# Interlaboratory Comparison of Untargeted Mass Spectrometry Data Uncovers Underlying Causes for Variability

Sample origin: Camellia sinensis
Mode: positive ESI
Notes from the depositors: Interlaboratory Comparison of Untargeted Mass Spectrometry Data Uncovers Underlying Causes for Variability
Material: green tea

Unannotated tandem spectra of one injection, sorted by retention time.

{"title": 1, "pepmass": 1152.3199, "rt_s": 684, "peak_mz": [311.2968,373.1018,448.1181], "RelativeIntensity": [100,80,92]}

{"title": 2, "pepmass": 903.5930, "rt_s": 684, "peak_mz": [515.2405,575.2662,576.2672,577.2683,593.2374,593.2804,594.2478,605.2381,606.2428,607.2501,608.2572,609.2610,623.2474,624.2529,625.2657,626.2659,627.2527,627.2827,660.2960,661.3043,662.3046,663.3115,869.5585,870.5563,871.5413,872.5433,874.5521,875.5576,884.5229,885.5497,886.5566,887.5594,888.5613], "RelativeIntensity": [8,100,44,11,13,6,7,18,36,22,5,4,25,46,66,27,6,4,8,77,33,8,19,15,12,7,8,5,6,43,30,16,4]}

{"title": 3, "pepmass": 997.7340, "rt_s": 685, "peak_mz": [997.6068,997.7012,997.7983], "RelativeIntensity": [1,100,3]}

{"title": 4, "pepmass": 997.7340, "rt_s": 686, "peak_mz": [997.5945,997.7016,997.7963], "RelativeIntensity": [1,100,3]}

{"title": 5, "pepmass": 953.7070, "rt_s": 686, "peak_mz": [953.5345,953.5851,953.6744,953.7668], "RelativeIntensity": [1,1,100,3]}

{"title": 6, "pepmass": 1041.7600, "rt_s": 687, "peak_mz": [1041.6282,1041.7267,1041.8262], "RelativeIntensity": [1,100,3]}

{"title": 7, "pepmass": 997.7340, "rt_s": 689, "peak_mz": [997.5956,997.7000,997.8008], "RelativeIntensity": [1,100,2]}

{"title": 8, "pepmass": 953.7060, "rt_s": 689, "peak_mz": [953.4974,953.5673,953.6746,953.7739], "RelativeIntensity": [1,1,100,2]}

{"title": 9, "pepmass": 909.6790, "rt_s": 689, "peak_mz": [909.5469,909.6482,909.7431], "RelativeIntensity": [2,100,3]}

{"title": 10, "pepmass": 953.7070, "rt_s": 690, "peak_mz": [953.5022,953.5723,953.6735,953.7736,954.0887], "RelativeIntensity": [1,1,100,2,1]}

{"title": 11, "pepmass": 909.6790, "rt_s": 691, "peak_mz": [909.5436,909.6478,909.7455,910.0542], "RelativeIntensity": [1,100,2,1]}

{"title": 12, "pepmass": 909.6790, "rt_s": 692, "peak_mz": [909.5456,909.6480,909.7478,910.0549], "RelativeIntensity": [1,100,2,1]}

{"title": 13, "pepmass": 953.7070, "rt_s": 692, "peak_mz": [867.6276], "RelativeIntensity": [100]}

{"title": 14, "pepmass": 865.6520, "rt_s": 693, "peak_mz": [865.5200,865.6217,865.7164], "RelativeIntensity": [1,100,2]}

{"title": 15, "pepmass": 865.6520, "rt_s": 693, "peak_mz": [865.5214,865.6228,865.7188,866.0196], "RelativeIntensity": [1,100,2,1]}

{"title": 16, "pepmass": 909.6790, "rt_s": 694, "peak_mz": [909.5483,909.6483,909.7407], "RelativeIntensity": [2,100,3]}

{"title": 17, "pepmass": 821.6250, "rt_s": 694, "peak_mz": [821.3976,821.5097,821.5961,821.6853], "RelativeIntensity": [1,1,100,2]}

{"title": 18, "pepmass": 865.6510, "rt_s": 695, "peak_mz": [98.9815,184.0727,313.2730,507.4031,589.4858,604.5389,605.4916,607.4910,641.4377], "RelativeIntensity": [36,53,42,34,48,66,60,100,38]}

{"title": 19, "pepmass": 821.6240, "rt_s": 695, "peak_mz": [184.0657,184.0774,196.9653,208.0745,313.2742,388.8009,390.8015,430.8607,486.7805,488.7754,584.7654,585.0402,642.6581,684.6132,804.4978], "RelativeIntensity": [7,10,10,8,17,12,11,13,100,22,22,9,10,8,9]}

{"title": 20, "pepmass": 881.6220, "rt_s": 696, "peak_mz": [184.0725,229.1401,336.2642,467.3777,488.7731,489.7962,490.7827,492.7790,506.3890,506.7597,507.4048,575.5046,577.5186,586.7510,587.4769,588.7623,590.7667,604.7301,619.2362,621.4783,623.4919,636.5826,660.6404,729.4445,765.4171,782.5858,783.4482,783.5754,784.4455,785.4362,785.4675,786.4692,787.4817], "RelativeIntensity": [21,17,16,22,52,19,39,34,21,17,26,35,52,37,23,21,31,39,21,29,97,16,20,32,22,25,100,27,31,22,81,20,38]}

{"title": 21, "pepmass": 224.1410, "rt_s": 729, "peak_mz": [79.0541,91.0550,93.0708,97.9691,113.9649,119.0484,121.0645,136.9327,138.9726,140.9520,141.9591,149.8997,153.9147,165.0553,165.9116,166.0574,167.9113,168.9468,169.9094,185.9008], "RelativeIntensity": [9,2,33,8,3,4,22,2,2,2,2,3,4,100,6,8,10,4,3,3]}

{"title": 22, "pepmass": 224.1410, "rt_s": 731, "peak_mz": [58.0657,60.0789,79.0551,91.0559,93.0707,97.9696,101.9493,119.0533,121.0654,136.9330,140.9532,141.9602,149.9021,153.9119,165.0561,165.9131,166.0562,167.9115,168.9483,169.9076,179.1269,182.9617,185.9012,185.9215], "RelativeIntensity": [4,4,13,4,35,10,2,3,25,2,3,8,2,5,100,5,11,10,4,4,3,3,3,3]}

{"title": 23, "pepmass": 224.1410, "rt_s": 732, "peak_mz": [58.0637,60.0807,79.0550,91.0546,93.0711,94.0722,97.9707,101.9499,103.0513,119.0484,121.0648,122.0697,136.9273,138.9746,141.9602,149.9070,153.9105,153.9202,165.0553,165.9108,166.0588,167.9133,168.9490,185.8977,190.9391,193.9267], "RelativeIntensity": [4,5,13,3,28,3,8,5,2,6,29,4,2,3,7,3,4,3,100,7,10,13,6,4,3,2]}

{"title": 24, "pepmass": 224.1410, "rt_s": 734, "peak_mz": [58.0656,60.0804,79.0543,91.0540,93.0702,94.0746,97.9684,101.9486,113.9654,119.0510,121.0651,122.0679,137.9554,137.9681,141.9581,153.9125,165.0555,165.9131,166.0602,167.9126,168.9477,185.9021], "RelativeIntensity": [2,4,7,3,33,3,10,5,2,3,22,4,2,3,4,5,100,6,8,8,4,5]}

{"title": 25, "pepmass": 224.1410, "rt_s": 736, "peak_mz": [58.0644,60.0797,79.0556,91.0533,93.0700,94.0752,97.9694,101.9511,119.0526,121.0653,122.0649,138.9698,141.9365,141.9608,153.9107,165.0553,165.9120,166.0569,167.9124,168.9463,169.9050,182.9625,185.9034], "RelativeIntensity": [3,3,13,3,23,3,7,6,3,28,3,3,2,4,3,100,4,14,15,4,2,3,5]}

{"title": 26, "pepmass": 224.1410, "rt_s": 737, "peak_mz": [79.0550,91.0552,93.0704,97.9692,101.9493,113.9639,119.0480,121.0658,122.0687,138.9655,141.9596,153.9117,165.0547,165.9105,166.0566,167.9116,168.9481,182.9620,185.9022], "RelativeIntensity": [10,3,40,9,3,2,4,28,4,2,6,3,100,6,8,12,4,2,2]}

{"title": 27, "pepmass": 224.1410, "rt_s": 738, "peak_mz": [58.0646,60.0815,79.0542,91.0549,93.0696,97.9697,101.9504,113.9640,119.0495,121.0658,122.0700,137.9649,138.9707,141.9611,149.9045,153.9146,165.0550,165.9087,166.0589,167.9113,168.9486], "RelativeIntensity": [6,3,7,4,34,9,5,2,5,38,2,2,3,8,2,3,100,2,14,14,5]}

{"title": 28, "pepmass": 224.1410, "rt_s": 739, "peak_mz": [58.0642,79.0539,91.0561,93.0696,94.0734,97.9678,101.9500,119.0483,121.0652,149.9035,153.9095,165.0549,165.9118,166.0582,167.0627,167.9094,168.9483], "RelativeIntensity": [2,12,2,25,4,9,4,5,31,2,4,100,5,10,2,14,4]}

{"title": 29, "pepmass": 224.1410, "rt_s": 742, "peak_mz": [58.0646,60.0812,77.0372,79.0539,91.0553,93.0703,97.9688,101.9522,119.0502,121.0657,122.0689,137.9653,141.9598,165.0553,165.9091,166.0588,167.9118,168.9490,169.9064], "RelativeIntensity": [3,3,2,10,3,33,10,3,5,28,3,3,6,100,2,14,8,4,3]}

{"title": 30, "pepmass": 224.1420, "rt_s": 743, "peak_mz": [58.0653,60.0817,79.0538,91.0546,93.0701,94.0730,97.9694,101.9516,113.9666,119.0510,121.0655,136.9323,141.9610,145.9281,153.9167,165.0551,165.9159,166.0582,167.9105,168.9496,169.9047,182.9593], "RelativeIntensity": [2,5,7,3,35,4,5,3,3,3,30,2,4,2,3,100,3,8,11,3,2,2]}
